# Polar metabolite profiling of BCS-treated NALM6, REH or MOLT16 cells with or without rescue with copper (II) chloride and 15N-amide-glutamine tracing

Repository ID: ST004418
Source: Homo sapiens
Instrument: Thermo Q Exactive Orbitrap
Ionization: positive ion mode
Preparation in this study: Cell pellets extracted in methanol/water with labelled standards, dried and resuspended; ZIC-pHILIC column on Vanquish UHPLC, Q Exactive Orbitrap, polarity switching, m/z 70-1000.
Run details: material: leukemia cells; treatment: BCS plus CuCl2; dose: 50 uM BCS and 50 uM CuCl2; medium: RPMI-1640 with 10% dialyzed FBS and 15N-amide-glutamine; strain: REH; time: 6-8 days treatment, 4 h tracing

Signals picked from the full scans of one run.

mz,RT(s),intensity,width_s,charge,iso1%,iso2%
269.045,215,3.8e5,13,-,-,-
894.847,215,2.7e5,19,1,42,-
262.091,215,1.7e5,38,-,-,-
572.008,215,1.5e5,13,-,-,-
721.503,215,1.4e5,81,-,-,-
475.012,215,9.8e4,19,-,-,-
312.114,215,9.6e4,83,-,-,-
128.034,215,9.3e4,12,-,-,-
279.058,217,6.4e5,15,-,-,-
359.107,217,5.5e5,22,-,-,-
523.956,217,2.0e5,22,-,-,-
165.066,217,2.0e5,32,-,-,-
548.011,217,2.0e5,28,-,-,-
685.015,217,1.4e5,20,-,-,-
327.117,217,1.1e5,43,-,-,-
229.082,217,8.6e4,25,-,-,-
457.303,217,8.2e4,10,-,-,-
517.015,217,7.4e4,13,-,-,-
186.076,218,4.7e5,28,-,-,-
164.056,218,2.1e5,17,-,-,-
341.096,218,1.4e5,58,-,-,-
260.112,218,1.3e5,19,-,-,-
284.294,218,1.1e5,59,-,-,-
88.022,218,1.1e5,241,-,-,-
128.107,218,1.0e5,89,-,-,-
199.984,220,2.0e5,32,-,-,-
382.069,220,1.5e5,34,-,-,-
107.060,220,8.9e4,7,-,-,-
162.076,221,4.0e5,67,-,-,-
199.027,221,1.9e5,22,-,-,-
139.074,221,1.3e5,23,-,-,-
180.125,221,1.2e5,22,-,-,-
156.113,221,1.1e5,9,-,-,-
227.103,221,1.0e5,70,-,-,-
210.135,221,8.4e4,7,-,-,-
243.097,223,8.1e5,34,-,-,-
846.898,223,5.4e5,23,1,34,26
260.076,223,1.2e5,81,-,-,-
459.067,223,7.6e4,9,-,-,-
369.002,224,1.7e5,33,-,-,-
396.960,224,1.1e5,51,-,-,-
160.061,224,1.1e5,35,-,-,-
190.071,224,1.1e5,41,-,-,-
256.175,224,8.6e4,7,-,-,-
257.065,225,1.9e5,10,-,-,-
257.090,225,1.5e5,7,-,-,-
245.113,225,1.4e5,41,-,-,-
169.145,225,1.1e5,9,-,-,-
217.119,225,9.7e4,13,-,-,-
669.973,225,9.5e4,23,-,-,-
744.587,225,9.2e4,13,-,-,-
364.008,227,9.4e4,7,-,-,-
259.080,228,3.6e5,64,-,-,-
151.087,228,3.2e5,70,-,-,-
255.097,228,1.7e5,36,-,-,-
306.005,228,1.5e5,17,-,-,-
254.095,228,1.1e5,16,-,-,-
111.067,228,8.2e4,7,-,-,-
342.026,230,6.6e5,19,1,19,-
359.053,230,5.1e5,19,-,-,-
324.016,230,4.9e5,20,-,-,-
230.066,230,3.0e5,23,-,-,-
257.090,230,2.0e5,13,-,-,-
487.005,230,1.6e5,52,-,-,-
336.108,230,1.4e5,54,-,-,-
111.493,230,1.2e5,71,-,-,-
246.060,230,1.0e5,44,-,-,-
252.107,231,2.0e5,26,-,-,-
399.102,231,1.1e5,29,-,-,-
196.061,233,1.7e5,65,-,-,-
330.020,233,1.4e5,30,-,-,-
123.075,233,1.0e5,31,-,-,-
668.971,234,2.9e5,41,-,-,-
327.007,234,8.8e4,25,-,-,-
120.056,234,8.8e4,29,-,-,-
411.943,236,2.1e5,67,-,-,-
445.951,237,3.9e5,31,-,-,-
119.082,237,3.2e5,6,-,-,-
258.073,237,1.9e5,61,-,-,-
150.113,237,1.3e5,22,-,-,-
156.113,237,7.3e4,10,-,-,-
272.999,239,3.8e5,30,-,-,-
445.945,240,4.5e5,65,-,-,-
139.050,240,4.1e5,86,-,-,-
412.935,240,1.8e5,65,-,-,-
415.097,240,1.2e5,29,-,-,-
721.503,240,7.9e4,29,-,-,-
175.090,240,7.4e4,13,-,-,-
104.071,241,7.2e5,35,-,-,-
181.090,241,3.4e5,41,-,-,-
184.072,241,2.0e5,22,-,-,-
140.118,241,1.3e5,26,-,-,-
82.053,241,1.1e5,51,-,-,-
482.051,241,1.0e5,10,-,-,-
270.096,241,1.0e5,17,-,-,-
844.942,241,1.0e5,35,-,-,-
869.938,241,8.7e4,16,-,-,-
90.547,241,7.5e4,10,-,-,-
140.034,241,6.7e4,25,-,-,-
155.045,243,2.4e5,29,-,-,-
184.108,243,1.5e5,6,-,-,-
116.082,243,1.5e5,19,-,-,-
224.114,243,1.3e5,19,-,-,-
180.077,243,1.1e5,17,-,-,-
150.066,243,1.1e5,23,-,-,-
130.061,243,8.7e4,17,-,-,-
257.090,244,1.9e5,10,-,-,-
406.015,244,7.5e4,20,-,-,-
250.064,244,7.5e4,17,-,-,-
303.070,246,1.7e5,32,-,-,-
257.058,246,9.0e4,45,-,-,-
329.004,246,8.3e4,6,-,-,-
137.059,247,3.1e5,20,-,-,-
187.072,247,1.3e5,38,-,-,-
107.060,247,7.3e4,7,-,-,-
446.019,249,1.7e5,20,-,-,-
112.039,249,1.7e5,39,-,-,-
365.995,249,1.4e5,15,-,-,-
285.053,249,1.3e5,25,-,-,-
218.103,249,1.3e5,39,-,-,-
268.092,249,9.5e4,36,-,-,-
439.037,249,9.4e4,7,-,-,-
118.065,249,8.2e4,29,-,-,-
172.142,249,8.1e4,41,-,-,-
146.045,249,6.7e4,12,-,-,-
130.050,250,5.8e5,22,-,-,-
211.054,250,2.8e5,42,-,-,-
163.133,250,1.3e5,73,-,-,-
139.123,250,1.1e5,64,-,-,-
196.043,250,1.1e5,41,-,-,-
90.547,250,7.9e4,7,-,-,-
842.946,252,3.1e5,54,1,76,-
139.074,252,1.4e5,22,-,-,-
428.949,252,1.2e5,45,-,-,-
413.782,252,9.6e4,10,-,-,-
139.053,252,8.7e4,10,-,-,-
380.963,252,8.6e4,16,-,-,-
125.084,253,4.2e5,9,-,-,-
123.079,253,4.0e5,15,-,-,-
99.079,253,1.8e5,41,-,-,-
128.107,253,8.9e4,36,-,-,-
256.039,253,6.8e4,20,-,-,-
449.968,254,3.6e5,62,-,-,-
199.072,254,1.3e5,28,-,-,-
338.341,254,9.5e4,52,-,-,-
214.180,254,7.8e4,10,-,-,-
393.286,256,9.9e4,30,-,-,-
300.200,257,7.0e4,15,-,-,-
125.071,259,8.0e5,164,-,-,-
111.092,259,6.2e5,6,-,-,-
87.092,259,5.9e5,6,-,-,-
128.118,259,5.2e5,7,-,-,-
170.093,259,3.4e5,15,-,-,-
193.109,259,3.0e5,7,-,-,-
157.097,259,3.0e5,38,-,-,-
217.082,259,2.3e5,25,-,-,-
482.051,259,1.9e5,15,-,-,-
188.093,259,1.6e5,133,-,-,-
270.054,259,1.3e5,16,-,-,-
189.114,259,1.2e5,9,-,-,-
201.051,259,1.2e5,13,-,-,-
177.077,259,1.1e5,9,-,-,-
236.114,259,1.1e5,12,-,-,-
171.088,259,1.1e5,19,-,-,-
144.113,259,9.9e4,10,-,-,-
199.984,259,9.4e4,16,-,-,-
178.159,259,7.7e4,29,-,-,-
219.057,260,7.8e4,20,-,-,-
809.584,260,7.5e4,9,-,-,-
748.606,260,7.4e4,7,-,-,-
283.092,260,7.3e4,36,-,-,-
286.091,262,1.6e5,32,-,-,-
203.056,262,1.0e5,29,-,-,-
90.108,263,1.8e5,28,-,-,-
244.081,263,1.3e5,39,-,-,-
327.117,263,1.1e5,22,-,-,-
72.044,263,1.0e5,74,-,-,-
169.061,263,8.4e4,16,-,-,-
169.097,263,6.7e4,9,-,-,-
355.004,265,1.5e5,16,-,-,-
297.064,266,2.0e5,29,-,-,-
241.154,266,1.3e5,20,-,-,-
257.090,266,1.2e5,12,-,-,-
329.004,266,9.8e4,7,-,-,-
90.547,266,8.6e4,19,-,-,-
309.226,266,8.4e4,16,-,-,-
394.015,266,8.3e4,33,-,-,-
445.731,266,7.8e4,10,-,-,-
128.034,268,1.2e5,32,-,-,-
413.786,268,1.2e5,7,-,-,-
90.218,268,8.3e4,16,-,-,-
636.997,269,1.7e5,30,-,-,-
127.039,269,1.4e5,42,-,-,-
413.959,269,9.8e4,16,-,-,-
483.044,269,7.2e4,20,-,-,-
172.108,269,7.0e4,6,-,-,-
245.095,270,1.3e5,75,-,-,-
139.074,270,1.2e5,7,-,-,-
327.007,270,1.0e5,17,-,-,-
90.108,272,2.2e5,14,-,-,-
259.092,272,1.8e5,30,-,-,-
459.974,272,8.8e4,17,-,-,-
123.100,272,8.3e4,17,-,-,-
352.320,272,7.6e4,9,-,-,-
278.086,273,3.3e5,23,-,-,-
116.082,273,1.4e5,19,-,-,-
167.154,273,1.3e5,81,-,-,-
141.102,273,1.2e5,29,-,-,-
810.036,273,1.1e5,17,-,-,-
300.063,273,9.5e4,13,-,-,-
102.128,273,8.4e4,28,-,-,-
158.191,275,1.3e5,49,-,-,-
197.092,275,9.2e4,20,-,-,-
439.037,275,7.2e4,19,-,-,-
520.059,275,6.9e4,10,-,-,-
455.032,276,7.6e5,30,1,20,-
377.983,276,3.8e5,58,-,-,-
349.978,276,1.4e5,25,-,-,-
456.016,276,1.3e5,55,-,-,-
449.020,276,1.2e5,26,-,-,-
150.027,276,1.0e5,99,-,-,-
437.021,276,9.9e4,6,-,-,-
140.034,276,7.9e4,30,-,-,-
452.021,278,3.2e5,17,-,-,-
181.991,278,2.8e5,51,-,-,-
158.045,278,2.7e5,16,-,-,-
190.050,278,1.5e5,184,-,-,-
406.999,278,1.2e5,115,-,-,-
471.027,278,9.9e4,16,-,-,-
239.049,278,8.6e4,17,-,-,-
479.032,279,4.0e5,13,-,-,-
193.109,279,3.3e5,26,-,-,-
175.098,279,3.0e5,35,-,-,-
267.043,279,2.9e5,7,-,-,-
295.048,279,2.6e5,7,-,-,-
307.048,279,2.3e5,9,-,-,-
266.022,279,1.6e5,14,-,-,-
518.044,279,1.6e5,28,-,-,-
177.077,279,1.5e5,42,-,-,-
196.108,279,1.4e5,48,-,-,-
467.032,279,1.3e5,29,-,-,-
163.112,279,1.2e5,224,-,-,-
211.119,279,1.2e5,29,-,-,-
199.119,279,1.1e5,22,-,-,-
221.103,279,1.0e5,33,-,-,-
212.103,279,9.7e4,26,-,-,-
353.115,279,9.0e4,25,-,-,-
282.053,281,3.8e5,45,-,-,-
298.048,281,2.6e5,35,-,-,-
401.984,281,1.9e5,35,-,-,-
266.059,281,1.7e5,91,-,-,-
426.005,281,1.7e5,26,-,-,-
463.038,281,1.3e5,29,-,-,-
413.022,281,1.2e5,22,-,-,-
316.040,282,6.5e5,70,-,-,-
424.026,282,5.9e5,38,-,-,-
287.015,282,5.6e5,25,-,-,-
209.056,282,5.4e5,32,-,-,-
225.033,282,2.1e5,39,-,-,-
576.004,282,2.1e5,28,-,-,-
395.993,282,2.1e5,90,-,-,-
243.043,282,2.0e5,41,-,-,-
193.061,282,1.9e5,23,-,-,-
422.011,282,1.9e5,33,-,-,-
196.080,282,1.4e5,107,-,-,-
202.091,282,1.1e5,32,-,-,-
381.989,282,9.0e4,29,-,-,-
145.986,282,8.9e4,44,-,-,-
123.079,283,7.2e5,6,-,-,-
90.108,283,2.4e5,7,-,-,-
243.060,283,2.0e5,90,-,-,-
230.113,283,1.3e5,25,-,-,-
869.938,283,1.3e5,70,-,-,-
174.057,283,1.1e5,41,-,-,-
153.114,285,7.3e5,6,-,-,-
149.082,285,6.4e5,6,-,-,-
110.071,285,6.1e5,13,-,-,-
128.118,285,5.9e5,13,-,-,-
166.109,285,3.1e5,6,-,-,-
119.082,285,3.0e5,12,-,-,-
167.129,285,1.8e5,23,-,-,-
111.067,285,1.6e5,7,-,-,-
112.051,285,1.5e5,48,-,-,-
86.084,285,1.3e5,7,-,-,-
413.788,285,1.0e5,9,-,-,-
130.061,285,9.2e4,22,-,-,-
111.081,286,2.1e5,16,-,-,-
610.980,286,1.5e5,49,-,-,-
453.016,286,1.2e5,59,-,-,-
321.064,286,1.1e5,42,-,-,-
207.124,286,1.1e5,38,-,-,-
210.099,286,8.0e4,20,-,-,-
90.547,288,1.2e5,20,-,-,-
87.092,289,4.0e5,28,-,-,-
266.022,289,1.3e5,36,-,-,-
97.076,291,7.5e5,6,-,-,-
128.101,291,7.1e5,25,-,-,-
154.098,291,6.3e5,13,-,-,-
136.087,291,5.7e5,17,-,-,-
73.076,291,5.5e5,6,-,-,-
157.061,291,5.1e5,67,-,-,-
111.092,291,4.8e5,25,-,-,-
103.087,291,4.8e5,17,-,-,-
152.082,291,4.5e5,25,-,-,-
117.066,291,3.8e5,6,-,-,-
612.997,291,3.7e5,7,-,-,-
150.103,291,3.2e5,20,-,-,-
382.999,291,3.1e5,7,-,-,-
225.069,291,3.0e5,44,-,-,-
102.066,291,2.9e5,13,-,-,-
184.061,291,2.8e5,29,-,-,-
130.098,291,2.4e5,17,-,-,-
168.113,291,2.3e5,17,-,-,-
168.077,291,2.2e5,30,-,-,-
180.066,291,2.1e5,30,-,-,-
184.108,291,2.1e5,29,-,-,-
158.093,291,2.0e5,23,-,-,-
145.097,291,2.0e5,17,-,-,-
205.109,291,2.0e5,19,-,-,-
429.015,291,1.9e5,25,-,-,-
172.108,291,1.6e5,20,-,-,-
186.088,291,1.5e5,23,-,-,-
171.088,291,1.5e5,28,-,-,-
569.009,291,1.5e5,10,-,-,-
628.992,291,1.5e5,7,-,-,-
194.093,291,1.4e5,28,-,-,-
178.098,291,1.4e5,25,-,-,-
180.077,291,1.4e5,57,-,-,-
99.092,291,1.3e5,32,-,-,-
232.119,291,1.3e5,15,-,-,-
185.104,291,1.3e5,65,-,-,-
183.124,291,1.3e5,22,-,-,-
169.072,291,1.0e5,30,-,-,-
181.061,291,1.0e5,38,-,-,-
396.960,291,9.8e4,22,-,-,-
152.108,291,9.8e4,13,-,-,-
306.053,291,9.2e4,13,-,-,-
336.075,291,9.2e4,19,-,-,-
310.110,291,9.0e4,35,-,-,-
258.073,291,8.3e4,10,-,-,-
248.076,291,7.4e4,12,-,-,-
319.019,292,5.1e5,90,-,-,-
149.064,292,3.6e5,39,-,-,-
111.081,292,2.3e5,10,-,-,-
196.043,292,1.3e5,25,-,-,-
187.181,292,1.3e5,22,-,-,-
132.066,292,1.2e5,42,-,-,-
172.072,292,1.1e5,48,-,-,-
309.226,292,1.1e5,17,-,-,-
256.039,292,1.0e5,25,-,-,-
280.038,292,9.2e4,12,-,-,-
176.122,292,9.0e4,14,-,-,-
152.118,292,8.5e4,17,-,-,-
430.000,294,1.4e5,118,-,-,-
176.106,294,1.0e5,17,-,-,-
102.091,294,8.2e4,44,-,-,-
217.140,294,7.2e4,12,-,-,-
178.118,294,7.1e4,13,-,-,-
118.065,295,1.9e5,36,-,-,-
212.038,295,1.6e5,86,-,-,-
572.084,295,1.4e5,16,-,-,-
139.123,295,1.0e5,19,-,-,-
436.931,295,1.0e5,12,-,-,-
178.123,295,9.7e4,19,-,-,-
166.050,295,9.2e4,51,-,-,-
373.123,295,8.1e4,12,-,-,-
466.907,295,7.9e4,7,-,-,-
221.114,297,3.1e5,10,-,-,-
290.240,297,1.0e5,204,-,-,-
366.074,297,9.8e4,13,-,-,-
229.082,297,8.3e4,19,-,-,-
122.060,297,7.8e4,16,-,-,-
367.004,298,7.2e5,59,1,15,-
810.003,298,3.5e5,48,-,-,-
348.993,298,2.2e5,23,-,-,-
187.072,298,1.2e5,51,-,-,-
90.218,298,1.2e5,58,-,-,-
233.113,298,1.1e5,42,-,-,-
409.015,298,1.1e5,42,-,-,-
226.017,298,9.4e4,38,-,-,-
420.954,299,4.5e5,17,-,-,-
270.090,299,2.0e5,22,-,-,-
123.100,299,9.5e4,30,-,-,-
141.085,299,7.9e4,9,-,-,-
408.030,299,7.8e4,16,-,-,-
168.066,301,7.9e5,26,-,-,-
544.034,301,6.2e5,49,1,24,-
491.983,301,3.0e5,149,-,-,-
418.007,301,2.4e5,74,-,-,-
220.082,301,2.0e5,29,-,-,-
830.902,301,1.8e5,25,-,-,-
182.045,301,1.7e5,20,-,-,-
206.066,301,1.5e5,99,-,-,-
111.081,301,1.3e5,12,-,-,-
329.004,301,1.1e5,55,-,-,-
327.007,301,9.6e4,67,-,-,-
297.064,301,8.6e4,9,-,-,-
128.107,301,7.9e4,35,-,-,-
103.039,301,7.8e4,23,-,-,-
228.052,301,6.9e4,16,-,-,-
